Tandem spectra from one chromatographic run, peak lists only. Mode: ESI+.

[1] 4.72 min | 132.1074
|m/z|relative abundance|
|:---|:---|
|84.954|10|
|86.104|18|
|88.012|17|
|89.013|13|
|90.951|6|
|97.016|85|
|98.016|17|
|104.959|13|
|106.022|100|
|106.049|14|
|107.022|32|
|107.056|5|
|111.031|15|
|115.094|6|
|115.952|7|
|115.972|35|
|116.978|15|
|124.971|7|

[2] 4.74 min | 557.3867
|m/z|relative abundance|
|:---|:---|
|91.063|19|
|194.999|27|
|197.015|100|
|199.010|60|
|201.025|24|
|213.011|79|
|214.989|34|
|217.008|45|
|225.046|20|
|229.006|73|
|231.020|37|
|233.001|30|
|247.016|90|
|249.017|19|
|313.149|19|
|517.395|37|
|519.399|17|
|557.395|20|

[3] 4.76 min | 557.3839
|m/z|relative abundance|
|:---|:---|
|91.064|20|
|196.980|25|
|197.014|100|
|198.018|29|
|198.998|64|
|201.027|44|
|213.011|80|
|214.991|56|
|215.019|21|
|217.009|41|
|225.046|19|
|229.003|86|
|231.022|31|
|232.999|63|
|234.001|22|
|247.015|76|
|517.389|46|
|557.388|32|

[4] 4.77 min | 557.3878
|m/z|relative abundance|
|:---|:---|
|91.063|25|
|180.983|19|
|197.015|100|
|198.015|26|
|199.001|50|
|201.027|29|
|213.011|60|
|214.009|17|
|214.988|30|
|215.007|29|
|217.005|27|
|229.006|62|
|231.017|33|
|233.000|48|
|247.015|73|
|249.010|17|
|517.393|39|
|557.389|21|

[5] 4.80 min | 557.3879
|m/z|relative abundance|
|:---|:---|
|183.002|18|
|194.999|19|
|197.015|93|
|199.009|57|
|201.027|39|
|213.011|100|
|214.987|37|
|217.012|23|
|229.005|90|
|231.020|32|
|233.000|60|
|234.995|22|
|247.015|58|
|248.013|16|
|295.125|17|
|313.150|20|
|517.395|38|
|518.404|19|

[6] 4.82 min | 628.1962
|m/z|relative abundance|
|:---|:---|
|91.064|59|
|167.060|19|
|207.037|6|
|223.067|22|
|225.046|100|
|226.046|15|
|266.996|8|
|268.980|15|
|283.029|19|
|284.038|6|
|285.015|25|
|299.064|53|
|300.066|8|
|303.023|8|
|355.072|27|
|356.073|9|
|359.031|14|
|371.100|17|

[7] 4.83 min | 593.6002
|m/z|relative abundance|
|:---|:---|
|79.061|4|
|147.008|3|
|197.012|3|
|213.011|4|
|229.005|4|
|252.982|4|
|255.003|4|
|309.326|23|
|310.249|7|
|310.312|100|
|311.315|33|
|312.302|3|
|312.320|3|
|327.338|16|
|338.345|5|
|590.363|4|
|591.498|3|
|593.606|6|

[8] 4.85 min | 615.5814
|m/z|relative abundance|
|:---|:---|
|87.051|16|
|137.064|8|
|197.008|13|
|198.995|15|
|225.054|8|
|229.001|13|
|231.027|16|
|231.845|9|
|242.983|10|
|247.013|20|
|283.100|11|
|283.263|12|
|286.046|8|
|309.277|8|
|579.518|8|
|613.341|12|
|613.646|20|
|615.575|100|

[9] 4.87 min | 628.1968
|m/z|relative abundance|
|:---|:---|
|91.064|75|
|167.062|29|
|223.068|25|
|225.046|100|
|226.045|23|
|227.039|19|
|268.985|24|
|269.979|15|
|283.036|30|
|285.014|46|
|299.067|77|
|300.064|32|
|301.052|16|
|355.074|40|
|359.026|28|
|360.026|16|
|371.103|18|
|557.381|15|

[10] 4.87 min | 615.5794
|m/z|relative abundance|
|:---|:---|
|87.052|16|
|124.129|10|
|125.101|9|
|197.016|9|
|198.993|12|
|213.016|11|
|214.999|14|
|215.016|15|
|229.006|13|
|232.998|11|
|235.163|9|
|247.014|27|
|250.997|10|
|252.011|10|
|275.988|10|
|289.012|9|
|305.027|10|
|615.578|100|

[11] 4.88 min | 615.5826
|m/z|relative abundance|
|:---|:---|
|111.048|9|
|133.087|5|
|164.984|4|
|194.993|6|
|212.929|4|
|213.013|13|
|214.989|9|
|232.997|7|
|245.000|4|
|247.012|10|
|260.740|5|
|274.975|5|
|275.007|4|
|281.108|7|
|283.272|5|
|433.296|6|
|612.381|4|
|615.579|100|

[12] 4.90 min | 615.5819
|m/z|relative abundance|
|:---|:---|
|87.048|8|
|180.982|8|
|197.016|27|
|210.994|13|
|212.004|8|
|213.010|19|
|229.004|14|
|247.003|12|
|260.993|13|
|281.988|8|
|293.020|8|
|297.128|8|
|383.122|8|
|433.299|24|
|434.302|9|
|573.364|11|
|612.917|10|
|615.580|100|

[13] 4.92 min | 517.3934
|m/z|relative abundance|
|:---|:---|
|179.006|14|
|182.999|16|
|195.000|28|
|196.979|15|
|197.016|100|
|198.017|17|
|198.995|55|
|210.994|18|
|213.010|98|
|214.010|20|
|214.990|54|
|217.005|39|
|229.005|92|
|231.020|37|
|232.999|55|
|247.015|77|
|248.016|12|
|517.394|31|

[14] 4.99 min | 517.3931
|m/z|relative abundance|
|:---|:---|
|179.004|13|
|180.984|14|
|183.000|19|
|195.000|26|
|197.015|100|
|198.016|18|
|198.995|56|
|210.993|15|
|213.010|99|
|214.009|16|
|214.989|54|
|217.005|32|
|229.005|93|
|230.004|16|
|231.019|36|
|233.000|51|
|247.014|85|
|517.395|28|

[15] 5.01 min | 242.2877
|m/z|relative abundance|
|:---|:---|
|81.026|9|
|85.108|12|
|102.948|9|
|113.021|34|
|115.020|17|
|119.034|7|
|129.055|98|
|130.051|11|
|132.029|9|
|133.030|11|
|145.049|18|
|147.042|18|
|173.126|11|
|206.128|8|
|211.146|10|
|223.163|19|
|227.140|11|
|242.288|100|

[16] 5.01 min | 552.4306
|m/z|relative abundance|
|:---|:---|
|182.996|17|
|195.001|28|
|197.016|38|
|198.995|40|
|210.989|14|
|213.009|74|
|214.987|36|
|217.000|16|
|225.045|22|
|229.004|72|
|231.020|40|
|232.998|53|
|247.013|100|
|248.013|16|
|249.012|13|
|517.388|27|
|518.389|19|
|550.626|30|

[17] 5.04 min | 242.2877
|m/z|relative abundance|
|:---|:---|
|80.058|11|
|85.104|18|
|93.022|9|
|95.066|11|
|111.048|10|
|113.022|56|
|115.019|9|
|116.981|13|
|128.003|10|
|129.053|93|
|130.060|10|
|131.030|14|
|131.050|10|
|145.045|22|
|147.041|35|
|148.052|11|
|158.100|13|
|242.288|100|

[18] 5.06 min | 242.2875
|m/z|relative abundance|
|:---|:---|
|86.114|7|
|93.043|7|
|95.017|9|
|102.026|7|
|106.077|8|
|111.043|7|
|113.024|45|
|115.018|17|
|129.054|82|
|130.052|13|
|131.049|12|
|133.027|16|
|145.045|29|
|147.041|8|
|149.041|7|
|205.117|8|
|223.166|12|
|242.288|100|

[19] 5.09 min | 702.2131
|m/z|relative abundance|
|:---|:---|
|91.064|100|
|167.060|36|
|213.009|16|
|223.066|20|
|225.048|88|
|255.002|38|
|257.019|22|
|268.981|25|
|270.993|33|
|273.009|24|
|283.032|33|
|285.009|37|
|286.009|16|
|299.065|84|
|300.059|15|
|355.072|32|
|356.074|25|
|371.101|14|

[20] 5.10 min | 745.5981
|m/z|relative abundance|
|:---|:---|
|79.035|11|
|79.060|11|
|81.042|10|
|81.077|19|
|109.107|28|
|121.105|21|
|300.952|15|
|316.946|20|
|316.976|13|
|334.965|13|
|467.371|19|
|468.372|18|
|489.362|20|
|490.353|18|
|508.420|10|
|551.512|11|
|743.498|100|
|743.589|11|

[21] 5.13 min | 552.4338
|m/z|relative abundance|
|:---|:---|
|182.999|5|
|195.003|5|
|197.017|32|
|198.995|5|
|199.014|6|
|213.010|23|
|214.990|5|
|215.031|9|
|217.000|9|
|225.048|7|
|229.005|21|
|231.019|7|
|233.002|17|
|247.016|23|
|298.356|12|
|517.394|22|
|518.391|8|
|550.630|100|

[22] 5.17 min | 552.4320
|m/z|relative abundance|
|:---|:---|
|180.981|11|
|195.000|23|
|197.015|40|
|198.995|14|
|213.011|33|
|214.984|20|
|217.008|26|
|229.002|54|
|230.003|11|
|231.006|13|
|231.020|12|
|233.000|14|
|247.011|30|
|248.015|11|
|298.350|17|
|309.143|10|
|517.397|24|
|550.628|100|

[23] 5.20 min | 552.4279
|m/z|relative abundance|
|:---|:---|
|197.016|56|
|198.019|13|
|198.995|34|
|210.995|11|
|213.011|54|
|214.012|13|
|214.990|13|
|215.017|12|
|217.007|20|
|225.044|11|
|229.002|18|
|231.016|22|
|233.001|19|
|247.015|50|
|298.353|17|
|517.399|36|
|519.403|13|
|550.630|100|

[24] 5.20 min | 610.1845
|m/z|relative abundance|
|:---|:---|
|91.065|100|
|92.063|29|
|149.050|81|
|165.079|30|
|167.062|59|
|225.045|17|
|239.099|26|
|267.003|25|
|282.278|23|
|283.032|22|
|285.009|47|
|299.060|31|
|355.076|54|
|356.071|25|
|402.812|18|
|402.965|26|
|418.988|28|
|607.527|29|

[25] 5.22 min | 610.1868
|m/z|relative abundance|
|:---|:---|
|91.064|100|
|149.049|10|
|167.061|58|
|168.060|10|
|225.042|19|
|239.100|28|
|240.100|15|
|268.981|15|
|283.029|25|
|285.011|42|
|299.063|34|
|300.063|15|
|301.067|12|
|303.024|13|
|344.977|12|
|355.073|32|
|402.968|10|
|607.523|10|

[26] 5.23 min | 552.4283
|m/z|relative abundance|
|:---|:---|
|180.983|13|
|196.984|9|
|197.018|80|
|198.996|17|
|213.009|33|
|214.991|19|
|217.004|13|
|229.006|43|
|230.005|13|
|231.023|10|
|232.999|25|
|247.014|52|
|295.123|13|
|298.349|34|
|517.392|39|
|518.390|12|
|519.387|11|
|550.630|100|

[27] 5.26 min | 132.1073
|m/z|relative abundance|
|:---|:---|
|74.945|12|
|85.095|8|
|86.103|62|
|88.004|9|
|97.016|100|
|98.012|8|
|99.017|10|
|106.023|41|
|107.017|33|
|108.935|7|
|109.006|5|
|109.022|5|
|115.971|28|
|117.932|7|
|118.976|8|
|119.967|8|
|121.967|8|
|128.967|6|

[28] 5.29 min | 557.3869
|m/z|relative abundance|
|:---|:---|
|164.992|15|
|183.001|25|
|195.002|18|
|196.983|19|
|197.015|87|
|198.017|15|
|198.996|24|
|213.010|100|
|214.990|47|
|216.997|27|
|229.005|82|
|231.021|29|
|233.001|45|
|247.015|96|
|249.018|18|
|517.394|62|
|518.393|23|
|557.391|24|

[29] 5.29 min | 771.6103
|m/z|relative abundance|
|:---|:---|
|83.057|13|
|83.094|15|
|87.052|20|
|91.063|13|
|107.090|15|
|109.109|16|
|223.033|17|
|254.995|11|
|257.008|11|
|259.015|14|
|285.030|11|
|593.384|11|
|767.655|15|
|769.589|32|
|769.668|15|
|769.725|20|
|769.803|12|
|771.611|100|

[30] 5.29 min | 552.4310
|m/z|relative abundance|
|:---|:---|
|180.984|12|
|197.017|36|
|198.997|14|
|210.991|14|
|213.013|63|
|214.986|41|
|215.030|17|
|229.005|51|
|231.019|16|
|232.999|22|
|233.998|13|
|247.015|28|
|295.126|12|
|298.351|20|
|517.391|30|
|518.395|14|
|519.396|17|
|550.627|100|

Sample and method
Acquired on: impact
Sample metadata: method: aqueous extract, LC-MS positive; run type: standard; material: standard mix: sulfamethazine, sulfadimethoxine, sulfachloropyridazine, coumarin-314, sulfamethizole, amitriptyline
Dataset: Leishmania major ear infection Apr 2017
